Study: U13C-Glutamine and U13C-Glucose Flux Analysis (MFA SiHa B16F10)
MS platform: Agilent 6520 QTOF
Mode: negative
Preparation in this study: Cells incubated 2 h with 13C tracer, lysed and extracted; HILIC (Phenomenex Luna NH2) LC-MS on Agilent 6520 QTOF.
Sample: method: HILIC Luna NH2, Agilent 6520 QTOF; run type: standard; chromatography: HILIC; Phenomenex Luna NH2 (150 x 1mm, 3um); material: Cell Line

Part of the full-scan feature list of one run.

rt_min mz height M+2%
0.15 249.043 3.0e3 -
0.22 289.063 5.0e3 -
0.30 146.032 2.8e3 -
0.30 173.962 2.6e3 -
0.60 325.033 3.1e3 -
1.20 255.235 3.2e3 -
1.22 249.040 3.6e3 -
1.30 289.061 6.0e3 -
1.35 292.893 3.6e3 -
1.50 265.151 2.7e3 -
1.55 263.009 4.8e3 -
1.73 325.031 3.6e3 -
1.85 345.095 4.1e3 -
1.88 289.066 2.7e3 -
1.90 202.059 2.6e3 -
1.92 208.076 4.8e3 -
1.92 318.155 3.0e3 -
1.92 274.058 2.7e3 -
1.95 292.898 3.4e3 -
1.95 249.041 3.4e3 -
1.95 291.108 3.0e3 -
1.97 325.027 4.8e3 -
1.97 334.148 3.4e3 -
2.03 192.075 2.9e3 -
2.07 292.895 2.9e3 -
2.13 176.048 7.3e3 -
2.15 192.072 2.6e3 -
2.17 174.061 3.2e3 -
2.28 275.108 3.1e3 -
2.28 157.124 2.9e3 -
2.32 242.178 3.4e3 -
2.37 336.329 1.8e4 4
2.38 426.359 5.1e3 -
2.40 405.304 3.5e3 -
2.42 389.308 3.0e3 -
2.43 701.590 1.5e4 24
2.43 533.390 2.6e3 -
2.45 687.577 6.5e3 -
2.47 715.595 3.4e3 -
2.48 154.948 4.0e4 -
2.48 641.573 3.7e4 20
2.48 186.974 1.2e4 8
2.48 136.937 1.1e4 -
2.48 599.232 6.4e3 25
2.48 551.344 6.2e3 28
2.48 297.048 5.0e3 27
2.48 168.964 4.6e3 -
2.48 156.946 3.7e3 -
2.48 177.043 3.6e3 -
2.48 329.289 3.1e3 -
2.48 359.117 2.7e3 -
2.50 172.958 6.0e4 -
2.50 239.060 2.0e4 13
2.50 313.079 1.7e4 18
2.50 223.029 1.5e4 -
2.50 165.042 1.3e4 10
2.50 253.022 5.5e3 -
2.50 91.023 3.4e3 -
2.50 149.010 3.2e3 -
2.50 345.284 3.1e3 -
2.50 196.995 2.7e3 -
2.52 306.907 3.9e3 -
2.52 224.029 3.4e3 -
2.52 225.026 2.6e3 -
2.53 966.000 3.0e4 7
2.53 405.157 2.4e4 13
2.53 955.972 2.0e4 31
2.53 996.011 1.6e4 5
2.53 390.965 1.2e4 -
2.53 345.016 6.4e3 -
2.53 450.932 4.7e3 -
2.53 257.081 3.1e3 -
2.53 234.923 2.9e3 -
2.53 982.995 2.7e3 -
2.55 292.892 5.1e4 -
2.55 370.868 2.7e4 23
2.55 310.902 2.2e4 16
2.55 232.925 2.1e4 -
2.55 352.859 2.0e4 24
2.55 211.080 1.7e4 -
2.55 289.058 1.4e4 -
2.55 312.987 1.2e4 15
2.55 293.892 1.0e4 -
2.55 412.825 9.0e3 29
2.55 430.835 8.7e3 -
2.55 294.891 8.0e3 -
2.55 274.881 7.0e3 -
2.55 263.007 6.7e3 -
2.55 404.981 6.5e3 -
2.55 490.802 6.3e3 36
2.55 330.998 5.8e3 -
2.55 377.273 5.6e3 14
2.55 427.000 5.3e3 -
2.55 408.991 5.2e3 -
2.55 550.768 4.0e3 38
2.55 372.952 3.8e3 -
2.55 290.058 3.4e3 -
2.55 543.101 3.1e3 -
2.55 233.925 3.0e3 -
2.55 422.993 2.9e3 -
2.55 316.928 2.7e3 -
2.57 331.268 1.8e4 7
2.57 677.549 1.6e4 49
2.57 441.132 8.6e3 45
2.57 93.036 8.6e3 -
2.57 173.958 6.7e3 -
2.57 174.957 5.0e3 -
2.57 155.948 4.8e3 -
2.57 409.246 4.5e3 -
2.57 146.029 3.4e3 -
2.57 336.901 2.7e3 -
2.58 367.242 3.9e3 -
2.58 235.182 2.8e3 -
2.58 451.162 2.6e3 -
2.60 271.100 2.7e4 6
2.60 59.016 1.6e4 -
2.62 391.289 1.6e4 8
2.88 409.269 2.5e3 -
3.18 421.227 2.2e4 11
3.18 351.221 2.7e3 -
3.20 337.207 2.8e3 -
3.20 321.211 2.8e3 -
3.20 381.236 2.7e3 -
3.22 465.305 8.0e3 16
3.22 307.196 4.0e3 -
3.27 293.180 7.9e3 -
3.33 279.164 3.7e3 -
3.33 309.177 2.8e3 -
3.37 349.207 3.7e3 -
3.38 339.201 5.7e3 -
3.40 265.149 1.5e4 7
3.43 326.187 3.1e3 -
3.47 325.186 1.5e4 8
3.55 311.170 1.2e4 -
3.63 297.154 4.7e3 -
3.73 245.044 1.3e4 -
3.75 134.048 3.0e3 -
3.83 427.128 2.9e3 -
3.87 311.296 3.7e3 -
3.92 209.069 4.4e3 -
3.95 251.096 2.6e3 -
3.97 391.017 4.8e3 17
3.98 283.266 1.1e5 3
3.98 379.253 7.0e3 -
4.00 241.074 5.6e3 -
4.03 281.250 6.7e3 -
4.03 269.250 4.6e3 -
4.13 255.234 7.6e4 -
4.18 351.222 5.6e3 -
4.27 241.219 4.2e3 -
4.38 227.203 7.7e3 -
4.43 313.219 9.0e3 -
4.48 177.043 3.9e3 -
4.52 303.234 4.8e3 -
4.53 301.218 3.2e3 -
4.67 299.204 1.2e4 -
4.75 263.007 3.6e3 -
4.75 199.171 3.0e3 -
4.75 336.899 2.5e3 -
4.80 291.102 2.7e3 -
4.92 285.101 9.5e3 -
4.93 263.007 3.6e3 -
4.95 248.974 3.4e3 -
5.15 249.039 4.2e3 -
5.58 157.124 3.0e3 -
5.60 211.077 3.8e3 -
5.60 253.022 3.6e3 -
5.83 263.008 3.4e3 -
5.83 208.935 2.9e3 -
6.03 143.109 3.3e3 -
6.85 253.022 3.3e3 -
7.20 253.025 2.9e3 -
7.46 211.077 3.9e3 -
7.50 285.048 4.7e3 -
7.51 331.269 4.3e3 -
7.53 176.047 1.0e4 -
7.58 115.078 3.1e3 -
7.71 263.006 3.7e3 -
7.73 291.102 2.9e3 -
7.78 209.070 2.6e3 -
7.80 253.022 3.5e3 -
7.80 173.960 2.9e3 -
7.88 242.178 8.7e3 -
7.93 249.040 4.2e3 -
7.93 263.007 3.0e3 -
7.95 207.071 3.8e4 -
8.05 175.045 7.6e4 -
8.06 193.055 8.1e3 -
8.10 1040.040 9.3e3 -
8.10 982.999 3.7e3 -
8.10 291.101 2.9e3 -
8.10 263.007 2.9e3 -
8.21 211.077 3.4e3 -
8.33 263.009 3.4e3 -
8.36 253.021 3.5e3 -
8.38 980.017 1.2e5 -
8.38 705.991 3.4e3 -
8.40 966.002 6.1e4 5
8.40 955.973 3.4e4 32
8.40 119.035 2.7e4 -
8.40 805.986 2.6e4 -
8.40 1040.039 1.6e4 -
8.40 982.996 5.9e3 -
8.40 999.923 4.7e3 -
8.40 275.108 4.3e3 -
8.40 1001.920 4.3e3 -
8.40 261.059 3.0e3 -
8.55 177.044 4.1e3 -
8.70 211.075 3.6e3 -
8.71 249.039 4.3e3 -
8.78 334.145 2.6e3 -
8.80 331.268 3.5e3 -
8.80 253.024 3.1e3 -
9.01 263.008 3.0e3 -
9.50 247.044 1.4e4 -
9.51 249.040 6.0e3 -
9.51 261.058 2.8e3 -
9.55 208.936 3.8e3 -
9.55 274.055 3.5e3 -
9.58 345.092 4.0e3 -
9.76 334.144 2.5e3 -
9.85 208.073 4.5e3 -
10.16 253.022 3.9e3 -
10.21 263.013 2.8e3 -
10.35 253.023 3.6e3 -
10.36 345.091 3.0e3 -
10.38 249.040 3.8e3 -
10.40 174.958 2.7e3 -
10.56 247.046 8.1e3 -
10.58 345.094 2.9e3 -
10.73 249.041 3.9e3 -
10.75 176.049 7.1e3 -
10.78 207.074 2.3e4 -
10.78 208.072 3.6e3 -
10.83 173.960 3.7e3 -
10.85 263.010 3.1e3 -
10.90 253.026 3.3e3 -
11.01 253.022 3.2e3 -
11.03 286.914 3.3e3 -
11.11 253.025 3.3e3 -
11.21 325.028 5.2e3 -
11.25 208.074 3.7e3 -
11.53 274.056 2.9e3 -
11.66 253.024 3.6e3 -
11.71 275.109 3.2e3 -
11.71 263.009 3.0e3 -
11.78 193.058 4.7e3 -
11.86 345.093 3.2e3 -
11.93 304.065 2.8e3 -
12.00 253.026 2.9e3 -
12.25 173.963 3.2e3 -
12.26 136.942 4.0e3 -
12.31 247.047 7.4e3 -
12.40 289.066 3.2e3 -
12.41 285.051 2.7e3 -
12.43 253.026 3.4e3 -
12.46 232.930 7.1e3 -
12.46 249.046 2.8e3 -
12.56 194.942 3.0e3 -
12.60 289.067 3.3e3 -
12.68 141.020 5.2e3 -
12.68 176.987 3.6e3 -
12.78 116.967 2.9e3 -
12.91 285.051 2.7e3 -
12.98 175.048 5.0e4 -
13.01 233.051 3.5e3 -
13.10 176.050 6.1e3 -
13.13 141.022 3.5e3 -
13.15 208.076 2.7e3 -
13.18 232.929 9.3e3 -
13.18 271.102 4.8e3 -
13.20 275.111 3.3e3 -
13.25 249.042 3.0e3 -
13.26 194.942 3.1e3 -
13.38 263.010 2.8e3 -
13.41 192.074 2.5e3 -
13.45 233.054 2.6e3 -
13.48 174.960 3.2e3 -
13.55 232.930 1.1e4 -
13.60 285.105 4.3e3 -
13.60 285.050 2.7e3 -
13.63 274.058 2.6e3 -
13.70 304.067 2.7e3 -
13.73 285.103 3.9e3 -
13.88 177.045 3.3e3 -
13.91 174.063 3.1e3 -
13.91 233.052 2.9e3 -
13.93 208.077 2.7e3 -
14.00 253.025 3.9e3 -
14.00 156.950 2.6e3 -
14.01 232.929 1.4e4 -
14.01 173.962 4.5e3 -
14.06 285.052 2.7e3 -
14.08 194.939 2.6e3 -
14.11 263.011 5.6e3 -
14.13 173.960 4.2e3 -
14.15 136.941 6.2e3 -
14.15 286.916 3.3e3 -
14.25 247.050 4.7e3 -
14.35 177.043 2.8e3 -
14.36 247.046 4.7e3 -
14.36 208.939 3.2e3 -
14.38 540.057 4.8e4 5
14.38 662.104 3.0e4 7
14.38 562.038 5.6e3 -
14.38 271.103 3.2e3 -
14.38 208.076 2.7e3 -
14.40 234.927 2.7e3 -
14.43 195.038 3.0e3 -
14.46 285.052 2.7e3 -
14.46 248.978 2.6e3 -
14.51 194.910 3.2e3 -
14.68 247.047 3.9e3 -
14.75 194.912 2.9e3 -
14.78 285.104 3.3e3 -
14.83 286.918 4.9e3 -
15.18 155.952 3.2e3 -
15.28 195.040 3.3e3 -
15.41 195.038 3.8e3 -
15.46 194.916 3.4e3 -
15.53 286.915 4.8e3 -
15.53 253.026 3.6e3 -
15.55 436.974 2.7e3 -
15.55 432.268 2.6e3 -
15.71 286.917 5.3e3 -
15.73 195.040 5.6e3 -
15.73 194.915 3.1e3 -
15.76 285.103 2.9e3 -
15.78 264.013 3.0e3 -
15.78 288.915 2.7e3 -
15.80 248.978 2.7e3 -
15.85 432.258 3.2e3 -
15.86 314.031 9.9e3 -
15.93 314.533 4.0e3 -
15.93 265.153 2.8e3 -
15.95 343.217 6.3e3 -
15.96 431.234 8.6e3 -
16.01 432.259 3.4e3 -
16.10 436.975 4.0e3 -
16.13 432.267 3.2e3 -
16.15 253.029 3.4e3 -
16.16 294.895 2.7e3 -
16.18 275.112 3.3e3 -
16.18 274.887 2.7e3 -
16.20 264.012 3.5e3 -
16.20 293.896 3.0e3 -
16.21 173.963 6.7e3 -
16.21 156.951 3.4e3 -
16.21 234.928 3.3e3 -
16.23 194.914 5.8e3 -
16.23 177.044 3.2e3 -
16.23 285.054 2.9e3 -
16.25 176.051 5.6e3 -
16.26 310.907 6.4e3 -
16.26 352.863 3.7e3 -
16.28 197.000 3.0e3 -
16.31 193.059 2.8e3 -
16.33 285.103 3.2e3 -
16.36 293.895 2.8e3 -
16.43 117.024 5.1e3 -
16.48 133.019 6.2e4 -
16.48 542.074 3.0e3 -
16.48 71.019 2.9e3 -
16.48 192.075 2.9e3 -
16.51 193.061 2.6e3 -
16.53 115.009 1.4e4 -
16.53 134.025 3.6e3 -
16.58 271.103 3.6e3 -
16.58 275.110 2.6e3 -
16.61 236.993 6.7e3 -
16.61 255.094 2.8e3 -
16.63 391.576 1.4e4 -
16.63 806.129 4.2e3 -
16.65 784.151 5.9e4 8
16.66 528.058 2.8e3 -
16.68 331.560 5.6e3 -
16.71 664.119 4.0e4 7
16.71 229.016 1.4e4 -
16.71 384.971 7.4e3 -
16.73 306.994 6.8e3 -
16.73 270.970 4.6e3 -
16.75 436.972 3.8e3 -
16.78 337.003 3.9e3 -
16.78 367.014 3.4e3 -
16.80 289.038 1.7e4 -
16.81 259.027 1.9e4 -
16.81 96.971 4.4e3 -
16.81 312.859 3.0e3 -
16.83 252.920 3.8e3 -
16.83 237.875 2.6e3 -
16.88 366.933 2.8e3 -
16.90 288.954 7.9e3 14
16.90 348.914 2.7e3 -
17.00 88.993 3.1e3 -
17.03 346.062 4.2e3 -
17.08 310.908 6.0e3 -
17.08 428.943 3.0e3 -
17.08 165.026 2.7e3 -
17.10 401.082 4.3e3 -
17.10 346.059 3.8e3 -
